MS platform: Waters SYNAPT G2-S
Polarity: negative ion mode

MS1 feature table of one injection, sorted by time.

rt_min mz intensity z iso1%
3.83 425.147 8.0e2 - -
3.83 660.150 3.8e2 - -
3.83 261.007 3.4e2 - -
3.83 381.159 2.9e2 - -
3.83 301.001 2.7e2 - -
3.85 175.025 4.0e3 - -
3.85 439.101 4.0e3 - -
3.85 242.140 3.8e3 - -
3.85 553.043 2.5e3 1 20
3.85 485.107 2.4e3 - -
3.85 113.024 2.1e3 - -
3.85 517.044 1.3e3 1 29
3.85 241.087 1.2e3 - -
3.85 651.003 8.9e2 - -
3.85 501.073 8.9e2 - -
3.85 399.109 8.8e2 - -
3.85 636.177 7.2e2 - -
3.85 455.073 5.8e2 - -
3.85 363.076 5.4e2 - -
3.85 421.163 4.7e2 - -
3.85 516.045 4.5e2 - -
3.88 380.175 3.2e3 1 23
3.88 531.082 2.5e3 - -
3.88 657.019 1.0e3 - -
3.88 243.124 8.7e2 - -
3.88 801.298 3.5e2 - -
3.88 135.045 3.2e2 - -
3.90 245.140 2.3e3 - -
3.90 405.177 8.3e2 - -
3.90 441.107 5.0e2 - -
3.90 232.884 2.7e2 - -
3.91 401.182 4.2e3 1 20
3.91 256.155 2.9e3 - -
3.91 186.113 2.5e3 - -
3.91 387.203 2.0e3 - -
3.91 193.035 2.0e3 - -
3.91 526.235 5.7e2 - -
3.91 451.161 3.2e2 - -
3.91 547.116 2.9e2 - -
3.91 376.106 2.8e2 - -
